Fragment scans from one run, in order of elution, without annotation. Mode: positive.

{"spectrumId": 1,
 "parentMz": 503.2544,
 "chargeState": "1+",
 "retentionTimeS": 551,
 "data": [[133.0585, 100], [485.4218, 38], [484.5569, 13], [369.2346, 11], [187.0474, 9], [444.3610, 9], [467.3513, 7], [435.2954, 5], [486.4393, 5], [447.3239, 5], [243.1313, 5], [400.3402, 4], [426.3062, 4], [205.0941, 4], [353.2354, 3], [377.2200, 3]]}

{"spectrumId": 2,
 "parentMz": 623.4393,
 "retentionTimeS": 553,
 "data": [[565.4417, 100], [605.3889, 30], [564.8012, 15], [555.4686, 8], [479.3014, 5], [497.2122, 5], [579.3264, 4], [587.4773, 4], [563.8483, 3], [547.4149, 3]]}

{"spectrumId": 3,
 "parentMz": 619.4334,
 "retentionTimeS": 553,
 "data": [[493.3811, 100], [495.2859, 88], [551.3573, 61], [563.3041, 32], [601.3790, 29], [619.4395, 21], [549.3234, 14], [343.1518, 14], [415.2646, 7], [347.1719, 5], [550.5249, 4], [409.2757, 4], [583.4802, 3]]}

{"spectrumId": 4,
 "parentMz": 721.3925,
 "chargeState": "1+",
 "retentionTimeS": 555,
 "data": [[653.4089, 100], [619.3643, 48], [703.4823, 46], [585.3201, 31], [581.2974, 29], [665.3806, 21], [637.4170, 16], [597.3056, 15], [652.7993, 14], [513.2520, 12], [702.6186, 10], [569.3063, 10], [663.4905, 6], [635.3658, 5], [685.5067, 5], [651.5101, 4], [563.3095, 3], [654.1097, 3]]}

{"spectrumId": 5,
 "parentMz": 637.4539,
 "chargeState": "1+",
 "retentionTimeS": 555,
 "data": [[561.3176, 100], [579.3203, 28], [493.3109, 19], [637.4630, 15], [619.4481, 11], [569.3712, 5], [425.2720, 5], [303.0825, 4], [581.2689, 4], [561.9966, 3], [427.2565, 3]]}

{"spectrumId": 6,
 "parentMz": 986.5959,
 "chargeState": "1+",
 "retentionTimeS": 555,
 "data": [[968.5605, 100], [284.2944, 48], [848.4377, 43], [129.0547, 37], [827.1785, 37], [177.0559, 35], [658.7954, 34], [928.6477, 33], [658.2014, 32], [422.6780, 30], [232.7401, 27], [299.8356, 27]]}

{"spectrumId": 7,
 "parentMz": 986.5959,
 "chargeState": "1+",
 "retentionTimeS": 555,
 "data": [[968.7233, 100], [967.8932, 30], [483.2316, 28], [969.7705, 20], [950.8535, 13], [928.6854, 13], [918.5660, 12], [954.7169, 8], [951.8210, 7], [910.6336, 7], [942.6449, 7], [941.6987, 6], [917.5994, 5], [919.6235, 5], [927.6818, 5], [872.8551, 5], [901.5799, 4], [977.2014, 4], [730.3478, 4], [706.6219, 4], [898.6840, 4], [924.8069, 4]]}

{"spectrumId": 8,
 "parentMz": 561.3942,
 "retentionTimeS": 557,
 "data": [[493.2601, 100], [425.2415, 35], [543.3914, 31], [176.9865, 25], [303.1010, 20], [437.2279, 14], [369.1595, 12], [427.1652, 9], [491.2645, 8], [423.2269, 6], [371.1949, 6], [505.2974, 5], [542.4330, 5], [359.0975, 5], [475.2934, 5], [317.2120, 4], [144.9266, 4], [357.1451, 4], [525.3769, 3]]}

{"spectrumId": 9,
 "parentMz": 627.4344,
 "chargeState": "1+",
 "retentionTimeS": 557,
 "data": [[609.3772, 100], [569.4067, 42], [610.4232, 28], [559.3967, 9], [591.4280, 9], [571.3428, 7], [581.5677, 5], [599.2733, 5], [583.5660, 5], [568.5857, 4], [284.2146, 3], [567.4184, 3], [514.4567, 3], [582.4377, 3], [503.3170, 3], [496.3598, 3]]}

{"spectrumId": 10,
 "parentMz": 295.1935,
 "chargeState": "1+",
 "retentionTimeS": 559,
 "data": [[277.1621, 100], [239.0670, 51], [278.1975, 12], [259.2205, 8], [249.2169, 8], [267.1426, 7], [193.1406, 6], [253.1208, 5], [165.1114, 5], [149.0272, 4], [179.1634, 4], [221.2575, 4], [225.0863, 4], [163.1411, 4], [123.1277, 4], [237.1116, 3], [197.1399, 3], [151.1721, 3], [111.1470, 3], [263.2634, 3]]}

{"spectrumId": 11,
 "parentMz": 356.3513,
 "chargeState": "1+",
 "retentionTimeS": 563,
 "data": [[324.2585, 100], [295.2632, 55], [338.3026, 42], [296.1724, 23], [339.2240, 17], [300.2046, 9], [297.3006, 7], [301.0840, 6], [310.2751, 6], [285.0761, 5], [328.2529, 4], [337.3470, 4], [280.2696, 3], [329.2909, 3], [235.0623, 3]]}

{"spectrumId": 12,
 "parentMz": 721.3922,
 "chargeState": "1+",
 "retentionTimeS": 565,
 "data": [[653.2900, 100], [619.3472, 50], [703.4955, 38], [581.2916, 20], [585.2794, 19], [597.2563, 16], [702.7324, 14], [665.3027, 14], [637.2985, 13], [513.2426, 9], [569.2706, 8], [663.3261, 5], [685.6407, 4], [635.3876, 4], [608.4656, 4], [651.5005, 3]]}

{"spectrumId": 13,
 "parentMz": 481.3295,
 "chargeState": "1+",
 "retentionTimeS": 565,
 "data": [[413.2531, 100], [463.3701, 25], [357.1825, 20], [345.1694, 13], [273.1427, 10], [289.1081, 7], [411.3153, 7], [425.2703, 4]]}

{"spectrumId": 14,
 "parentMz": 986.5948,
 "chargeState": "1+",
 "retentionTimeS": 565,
 "data": [[928.6943, 100], [968.5844, 97], [954.6264, 52], [132.1013, 49], [111.0803, 32]]}

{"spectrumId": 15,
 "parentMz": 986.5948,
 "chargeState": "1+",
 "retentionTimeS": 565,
 "data": [[968.6744, 100], [483.2975, 44], [969.5660, 30], [950.6089, 22], [967.8203, 22], [928.7697, 22], [933.6156, 12], [951.6963, 12], [918.6574, 10], [954.8668, 9], [942.6735, 8], [917.8033, 7], [910.6366, 4], [884.5283, 4], [902.7011, 4], [958.6586, 4], [873.6353, 4], [924.8881, 4], [932.5331, 4], [615.4802, 3], [633.5935, 3]]}

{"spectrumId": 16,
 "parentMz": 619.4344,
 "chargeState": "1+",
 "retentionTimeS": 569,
 "data": [[493.3464, 100], [495.2949, 95], [551.3604, 68], [563.3346, 34], [601.4393, 33], [347.1718, 21], [415.2126, 20], [549.3254, 13], [343.1915, 13], [291.1488, 4], [483.3529, 4], [583.4246, 4], [345.1528, 3], [409.3256, 3]]}

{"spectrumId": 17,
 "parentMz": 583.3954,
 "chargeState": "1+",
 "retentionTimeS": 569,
 "data": [[565.4479, 100], [515.3729, 63], [379.2401, 30], [564.5742, 22], [481.3885, 22], [566.4271, 20], [527.3327, 18], [514.4227, 14], [499.3760, 13], [378.2537, 12], [497.3579, 12], [459.3270, 12], [547.4319, 10], [361.2319, 8], [447.2947, 8], [363.2340, 8], [443.3458, 8], [377.3477, 7], [513.3725, 7], [283.2322, 6], [431.3480, 6], [375.2152, 5]]}

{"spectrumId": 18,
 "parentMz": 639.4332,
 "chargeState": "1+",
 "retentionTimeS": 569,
 "data": [[621.4833, 100], [581.3608, 69], [583.3137, 28], [571.3903, 27], [563.4213, 17], [611.4382, 17], [492.3119, 15], [603.4761, 13], [620.6503, 13], [551.3303, 9], [555.3911, 8], [513.3049, 6], [607.2806, 6], [569.3686, 6], [582.4462, 6], [622.4546, 5], [579.6494, 5], [515.3996, 5], [499.4154, 4], [570.4700, 4], [595.5164, 4], [630.4737, 4]]}

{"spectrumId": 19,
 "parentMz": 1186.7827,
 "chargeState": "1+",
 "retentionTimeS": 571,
 "data": [[920.6555, 100], [1041.6615, 60], [775.5369, 44], [1019.8016, 25], [1168.7635, 14], [555.3818, 13], [793.5270, 13], [1087.7064, 13], [394.2281, 11], [700.4390, 10], [906.6156, 10], [648.5377, 10], [898.5989, 7], [874.7206, 6], [539.4887, 6], [1158.8335, 5], [1059.6639, 4], [761.5736, 4], [928.6136, 4], [902.6403, 3], [535.3386, 3], [1073.6646, 3]]}

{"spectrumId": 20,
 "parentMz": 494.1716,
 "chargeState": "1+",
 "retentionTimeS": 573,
 "data": [[240.2317, 100], [258.2421, 19], [466.3871, 16], [195.1371, 10], [240.2670, 4], [476.4052, 4], [383.2209, 4], [109.1003, 3], [289.1460, 3]]}

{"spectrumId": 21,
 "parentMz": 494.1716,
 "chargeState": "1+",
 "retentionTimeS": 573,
 "data": [[476.3545, 100], [240.1669, 47], [466.3737, 26], [477.3039, 22], [458.3594, 11], [438.3304, 11], [459.4342, 9], [426.2896, 9], [475.3071, 7], [410.2786, 5], [462.3978, 5], [425.2774, 4], [383.2000, 4], [448.4291, 4], [485.0781, 4], [436.4673, 4], [195.0034, 3], [449.4448, 3]]}

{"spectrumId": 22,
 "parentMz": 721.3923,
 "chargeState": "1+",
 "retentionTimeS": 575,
 "data": [[653.3266, 100], [703.5140, 73], [619.3657, 53], [581.2875, 22], [702.5791, 17], [665.4361, 17], [585.3442, 15], [597.3363, 14], [637.4164, 11], [513.2574, 9], [663.5193, 8], [635.4016, 7], [569.3447, 7], [685.6041, 7], [704.3820, 4], [608.5161, 4], [651.5560, 4], [654.0027, 3]]}

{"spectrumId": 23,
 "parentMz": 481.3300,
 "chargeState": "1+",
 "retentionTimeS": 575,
 "data": [[413.2480, 100], [463.3986, 34], [357.1920, 16], [345.1764, 16], [273.1346, 11], [289.1375, 10], [425.2831, 6], [407.3997, 6], [411.3300, 5], [462.5378, 4], [445.3748, 4]]}

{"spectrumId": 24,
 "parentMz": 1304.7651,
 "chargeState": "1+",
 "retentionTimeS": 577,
 "data": [[1173.6694, 100], [1045.6827, 58], [1286.7820, 27], [927.6050, 21], [1074.6390, 19], [780.5770, 19], [1272.7732, 8], [914.5748, 7], [1176.9298, 4], [1260.3235, 3], [1176.2634, 3]]}

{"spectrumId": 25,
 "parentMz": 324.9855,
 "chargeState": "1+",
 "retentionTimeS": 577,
 "data": [[307.2025, 100], [269.2370, 27], [283.2118, 23], [297.1892, 19], [265.0667, 14], [255.1887, 12], [205.1053, 11], [225.1559, 10], [267.2670, 10], [279.1591, 10], [308.2963, 9], [243.1804, 9], [213.2548, 9], [256.2554, 9], [251.2996, 9], [261.2154, 8], [239.1490, 8], [135.1234, 8], [215.1860, 8], [97.1364, 8], [123.0848, 7], [163.1763, 7]]}

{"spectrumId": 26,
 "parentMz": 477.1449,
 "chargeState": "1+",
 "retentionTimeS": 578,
 "data": [[95.0848, 100], [109.1007, 95], [133.1008, 95], [459.4227, 80], [393.2417, 79], [459.2885, 79], [135.1164, 69], [421.2332, 63], [121.1012, 61], [391.2234, 60], [123.1163, 52], [367.2254, 52], [149.1323, 48], [353.1415, 46], [201.1611, 44], [289.1429, 42], [147.1173, 39], [407.2670, 38], [351.2229, 34], [137.1313, 34], [111.0441, 34], [175.1458, 31]]}

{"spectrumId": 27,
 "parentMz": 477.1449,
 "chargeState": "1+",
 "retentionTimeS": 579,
 "data": [[459.3240, 100], [458.3513, 19], [421.1451, 17], [441.3665, 14], [393.2806, 12], [409.3494, 9], [442.2643, 9], [460.3618, 7], [449.2402, 6], [435.3525, 6], [431.1928, 5], [391.2253, 5], [445.4008, 4], [433.4510, 4], [357.2342, 4], [417.1752, 4], [289.0976, 4], [407.3102, 3], [337.1983, 3]]}

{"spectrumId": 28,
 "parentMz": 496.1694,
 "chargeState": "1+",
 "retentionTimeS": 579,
 "data": [[478.3272, 100], [479.4284, 26], [440.3446, 12], [428.2424, 9], [436.3268, 9], [408.1845, 8], [477.4400, 8], [422.2682, 6], [460.3080, 5], [461.3339, 5], [410.3375, 5], [432.3692, 4], [383.2378, 4], [341.4208, 4], [394.3058, 4], [451.4933, 4], [487.3879, 4], [447.0341, 3], [306.2984, 3]]}

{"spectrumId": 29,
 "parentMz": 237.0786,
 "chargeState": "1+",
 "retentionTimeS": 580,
 "data": [[219.1610, 100], [201.1303, 26], [149.0332, 19], [167.0302, 16], [219.9999, 12], [124.1624, 10], [179.1056, 10], [153.0422, 5]]}

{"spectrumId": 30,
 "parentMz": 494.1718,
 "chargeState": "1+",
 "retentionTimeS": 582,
 "data": [[476.4262, 100], [240.1911, 99], [477.3964, 96], [466.5053, 27], [438.4082, 26], [459.5254, 17], [445.2114, 12], [458.3590, 11], [306.3423, 11], [464.3609, 10], [473.1358, 7], [452.4195, 7], [412.3036, 7], [290.3254, 7], [254.2577, 7], [409.0969, 6], [251.1990, 6], [179.1662, 5], [274.2567, 5], [395.3589, 5], [398.4419, 5], [426.2304, 5]]}

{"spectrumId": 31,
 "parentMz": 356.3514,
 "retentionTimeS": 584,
 "data": [[324.3242, 100], [339.2364, 88], [338.2851, 60], [268.0109, 30], [269.0332, 25], [300.1097, 17], [267.0771, 15], [301.1685, 11], [320.3630, 8], [235.2011, 8], [328.2658, 7], [296.2476, 7], [285.0734, 6], [340.0526, 6], [311.3401, 5], [295.2635, 5], [237.0088, 5], [280.2766, 4], [287.1271, 4], [245.1760, 4], [286.0208, 4], [314.1589, 4]]}

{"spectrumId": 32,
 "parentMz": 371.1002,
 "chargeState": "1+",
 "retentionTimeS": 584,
 "data": [[228.2316, 100], [266.9983, 96], [355.0693, 83], [285.0088, 83], [315.1584, 45], [229.2347, 31], [247.0955, 21], [353.1710, 14], [167.0335, 12], [353.2452, 12], [342.3630, 11], [281.0509, 11], [259.0968, 9], [179.0337, 9], [233.0797, 7], [296.3304, 7], [287.1272, 6], [339.0406, 6], [299.0901, 6], [301.2170, 6], [109.1010, 5], [169.0482, 5]]}

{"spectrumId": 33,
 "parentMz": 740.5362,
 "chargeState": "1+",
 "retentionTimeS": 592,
 "data": [[403.2023, 100], [459.2652, 29], [203.0336, 14], [347.1393, 10], [327.0845, 9], [204.0363, 5], [722.6462, 4], [328.0891, 4], [722.5396, 4], [161.0590, 4], [132.1010, 4]]}

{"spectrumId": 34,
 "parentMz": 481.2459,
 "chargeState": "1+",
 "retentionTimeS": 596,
 "data": [[463.3270, 100], [425.2156, 25], [413.2679, 23], [437.3132, 20], [421.3769, 17], [462.4115, 13], [411.2211, 13], [435.2463, 12], [412.2520, 12], [393.2426, 11], [445.4333, 10], [419.2291, 7], [395.1912, 6], [439.2830, 6], [275.1026, 6], [453.3847, 5], [357.1337, 5], [464.3633, 4], [417.4243, 4], [345.2674, 4], [369.2520, 4], [347.2386, 4]]}

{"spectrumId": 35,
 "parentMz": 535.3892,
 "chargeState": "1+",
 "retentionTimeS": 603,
 "data": [[517.3902, 100], [176.9734, 75], [467.2930, 66], [178.0047, 62], [179.0045, 28], [411.2365, 12], [399.2401, 10], [516.5764, 10], [499.4691, 10], [144.9595, 8], [479.2371, 8], [341.1992, 6], [465.3765, 6], [466.3370, 5], [343.1311, 5], [146.0370, 4], [475.3961, 4], [409.3056, 3], [507.3777, 3], [518.3248, 3], [489.3695, 3]]}

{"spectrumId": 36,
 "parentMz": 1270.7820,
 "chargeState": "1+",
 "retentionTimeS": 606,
 "data": [[1139.7069, 100], [1045.7195, 71], [1040.5077, 32], [1252.8423, 31], [746.5844, 22], [1139.0424, 21], [893.6288, 16], [1238.8113, 9], [1234.7870, 8], [1253.7303, 7], [1202.9803, 5], [1251.9697, 5], [914.5548, 5], [1125.2201, 4], [1111.5283, 3], [1168.6854, 3], [590.3932, 3]]}

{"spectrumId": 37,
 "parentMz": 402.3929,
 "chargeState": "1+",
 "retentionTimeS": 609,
 "data": [[384.2848, 100], [385.3590, 54], [347.1476, 25], [346.3211, 10], [277.1133, 7], [367.3733, 7], [356.3988, 6], [317.2077, 6], [319.2468, 6], [276.1855, 5], [386.3264, 5], [296.2283, 5], [390.1003, 5], [345.3138, 5], [318.2053, 5], [342.3103, 5], [393.3112, 5], [333.3700, 5], [360.2893, 4], [300.1776, 4], [366.3276, 4], [357.2567, 4]]}

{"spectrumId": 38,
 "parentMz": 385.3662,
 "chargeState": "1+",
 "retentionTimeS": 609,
 "data": [[324.3255, 100], [261.1113, 14], [221.1165, 11], [329.1722, 7], [367.2931, 7], [353.2217, 6], [367.2279, 5], [135.1163, 5], [109.1006, 5], [243.1736, 4], [95.0849, 4], [161.1322, 4], [189.0909, 3], [173.1312, 3], [259.2072, 3]]}

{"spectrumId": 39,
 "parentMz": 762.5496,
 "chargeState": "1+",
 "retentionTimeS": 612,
 "data": [[482.4125, 100], [744.5893, 39], [526.4448, 15], [281.0989, 11], [492.4969, 10], [743.8503, 9], [605.5171, 6], [478.4208, 6], [726.6008, 4], [167.0274, 3], [508.3901, 3], [195.0694, 3]]}

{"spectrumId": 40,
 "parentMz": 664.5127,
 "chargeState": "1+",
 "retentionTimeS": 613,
 "data": [[551.4543, 100], [646.5441, 69], [608.4352, 57], [550.4936, 34], [596.4489, 15], [533.4377, 14], [647.5327, 14], [607.5366, 10], [245.1427, 10], [552.4062, 10], [645.7628, 9], [532.4589, 8], [636.4956, 7], [359.3550, 7], [358.2934, 7], [628.5654, 7], [246.2312, 6], [528.4799, 6], [420.4211, 6], [606.6389, 5], [595.6186, 5], [540.3817, 4]]}

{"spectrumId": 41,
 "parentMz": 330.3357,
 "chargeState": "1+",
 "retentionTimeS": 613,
 "data": [[312.2860, 100], [298.3491, 11], [294.3211, 8], [274.1548, 8], [313.2634, 5]]}

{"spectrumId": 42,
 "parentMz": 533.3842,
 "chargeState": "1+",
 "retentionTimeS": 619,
 "data": [[176.9895, 100], [465.2737, 55], [515.4156, 44], [514.6883, 8], [144.9807, 7], [477.2449, 5], [409.3076, 4], [497.4115, 4], [463.3563, 3]]}

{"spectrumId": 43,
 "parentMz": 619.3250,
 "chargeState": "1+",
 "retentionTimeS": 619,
 "data": [[343.1796, 100], [563.2736, 54], [601.4471, 37], [551.3892, 27], [493.3625, 15], [495.2999, 15], [409.2584, 14], [329.1510, 10], [600.7246, 5], [583.4655, 5], [287.0510, 4], [277.0705, 4], [261.1528, 4], [483.3508, 4], [549.4156, 3]]}

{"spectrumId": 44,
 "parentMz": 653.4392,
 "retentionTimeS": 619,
 "data": [[551.3172, 100], [585.3495, 83], [635.3982, 79], [597.2542, 58], [569.2391, 49], [565.3337, 45], [513.1986, 41], [483.2963, 35], [293.0622, 29], [349.1636, 22], [529.2833, 19], [417.2500, 16], [427.2263, 16], [307.0756, 16], [361.1067, 16], [497.2872, 15], [291.0562, 14], [517.3367, 14], [363.2855, 11], [431.2731, 11], [625.3674, 11], [506.3817, 10]]}

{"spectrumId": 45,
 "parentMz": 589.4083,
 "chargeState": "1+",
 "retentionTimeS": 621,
 "data": [[176.9428, 100], [144.9308, 14], [571.4289, 13], [589.4015, 9], [251.0242, 5], [409.3281, 4], [570.4376, 4]]}

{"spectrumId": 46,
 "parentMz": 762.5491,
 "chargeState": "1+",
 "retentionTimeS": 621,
 "data": [[482.3951, 100], [281.0897, 37], [744.5825, 30], [526.4260, 18], [195.0444, 13], [594.3666, 12], [492.4314, 10], [478.4191, 7], [605.4699, 6], [743.6334, 5], [508.4507, 4], [167.0160, 4]]}

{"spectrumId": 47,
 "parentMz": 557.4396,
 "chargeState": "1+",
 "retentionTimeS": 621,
 "data": [[539.4088, 100], [465.4388, 76], [483.4308, 43], [409.3922, 21], [501.3194, 6], [427.3473, 4], [391.3998, 4]]}

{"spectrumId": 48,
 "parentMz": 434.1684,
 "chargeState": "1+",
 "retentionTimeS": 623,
 "data": [[385.1146, 100], [417.1656, 28], [237.0452, 28]]}

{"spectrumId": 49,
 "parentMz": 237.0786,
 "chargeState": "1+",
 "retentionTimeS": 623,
 "data": [[219.1320, 100], [195.0370, 33], [201.1511, 32], [141.1069, 20], [191.0483, 17], [218.1571, 15], [173.1985, 15], [175.1805, 12], [177.1797, 7], [172.1736, 5], [126.9889, 5], [205.1379, 4], [137.0378, 4]]}

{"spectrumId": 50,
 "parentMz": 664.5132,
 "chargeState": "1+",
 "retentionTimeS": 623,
 "data": [[551.4947, 100], [646.5981, 81], [608.4337, 51], [550.4769, 20], [596.4347, 14], [533.4849, 12], [647.5239, 12], [245.2679, 12], [645.6490, 11], [246.2507, 9], [628.6704, 8], [358.3766, 8], [420.4422, 8], [552.4580, 7], [581.4187, 6], [636.6230, 6], [607.6097, 6], [359.3727, 6], [532.4744, 5], [419.3136, 5], [629.6033, 4], [606.7206, 4]]}

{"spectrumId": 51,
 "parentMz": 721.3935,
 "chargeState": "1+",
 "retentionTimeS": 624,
 "data": [[619.3325, 100], [653.3618, 84], [703.4479, 31], [665.3992, 21], [581.2549, 16], [597.2733, 13], [637.3452, 11], [513.1816, 9], [652.6983, 8], [585.2846, 7], [569.2442, 6], [702.5912, 6], [635.3015, 6]]}

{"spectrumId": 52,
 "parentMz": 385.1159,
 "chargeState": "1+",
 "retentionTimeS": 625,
 "data": [[163.0601, 100], [281.0503, 28], [181.0706, 10], [299.0610, 10], [149.0445, 7], [237.0787, 5], [147.0653, 4], [297.0454, 4]]}

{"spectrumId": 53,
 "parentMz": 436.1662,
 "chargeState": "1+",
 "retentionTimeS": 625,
 "data": [[239.0753, 100], [237.0786, 84], [238.0792, 32], [163.0600, 16], [165.0568, 7], [95.0850, 6], [123.1178, 5], [385.1028, 4], [284.7464, 4], [143.1330, 4], [162.9922, 4], [193.0293, 3], [311.2121, 3], [92.9997, 3]]}

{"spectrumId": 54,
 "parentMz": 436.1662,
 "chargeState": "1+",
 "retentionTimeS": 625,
 "data": [[387.1124, 100], [419.2318, 22], [239.0424, 20], [237.0435, 9], [417.4533, 6], [386.2253, 5], [238.1465, 4]]}

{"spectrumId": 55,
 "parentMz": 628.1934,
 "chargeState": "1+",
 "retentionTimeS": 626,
 "data": [[610.4675, 100], [371.1111, 39], [609.5200, 20], [592.5849, 19], [593.3384, 15], [611.3519, 15], [445.0802, 15], [355.1635, 12], [223.0565, 11], [583.5244, 11], [572.3568, 7], [600.5838, 6], [277.1958, 6], [515.3997, 6], [560.4377, 6], [383.2874, 5], [570.2502, 4], [568.5150, 4], [544.4086, 4], [584.5396, 4], [619.6913, 4], [467.4317, 4]]}

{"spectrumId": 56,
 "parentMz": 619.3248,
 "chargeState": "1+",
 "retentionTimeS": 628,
 "data": [[343.1807, 100], [563.3223, 55], [601.4690, 52], [551.3321, 47], [495.3377, 36], [493.3370, 30], [409.2248, 17], [329.1198, 11], [583.4628, 8], [549.3943, 6], [600.7536, 5], [325.1879, 5], [483.4112, 5], [533.2618, 4], [347.2148, 4], [287.0948, 4], [535.3065, 4], [261.0923, 4], [277.0620, 3], [415.3299, 3], [425.3146, 3]]}

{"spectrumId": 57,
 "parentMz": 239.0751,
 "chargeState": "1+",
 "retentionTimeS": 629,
 "data": [[221.0776, 100], [203.1867, 49], [177.1371, 30], [222.1426, 23], [211.0453, 20], [209.1648, 16], [233.0323, 5], [97.0736, 5]]}

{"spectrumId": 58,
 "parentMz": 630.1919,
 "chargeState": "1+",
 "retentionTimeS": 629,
 "data": [[612.5253, 100], [611.6466, 24], [373.2037, 14], [595.2654, 10], [594.4625, 10], [562.4211, 8], [613.5570, 8], [447.3112, 7], [584.5894, 7], [548.5506, 5], [572.5228, 5], [545.3508, 4], [494.3395, 4], [585.5208, 4], [476.2994, 4], [586.4742, 4], [567.5579, 3], [561.3108, 3], [602.5697, 3]]}

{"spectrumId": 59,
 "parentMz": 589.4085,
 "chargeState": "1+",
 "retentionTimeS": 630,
 "data": [[176.9904, 100], [571.4677, 17], [144.9674, 14], [251.0282, 6], [570.5962, 4], [515.3442, 3]]}

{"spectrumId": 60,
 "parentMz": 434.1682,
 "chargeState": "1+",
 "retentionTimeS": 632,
 "data": [[385.0798, 100], [416.8570, 39], [237.0033, 27]]}

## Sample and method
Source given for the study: soil microbial community
Mass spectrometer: LTQ Orbitrap Velos Pro
Sample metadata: time: 90 min after wet-up; treatment: rewetting with water to 19% gravimetric water; method: LC-MS/MS positive mode, reversed-phase lipidomics; material: arid grassland soil
Project: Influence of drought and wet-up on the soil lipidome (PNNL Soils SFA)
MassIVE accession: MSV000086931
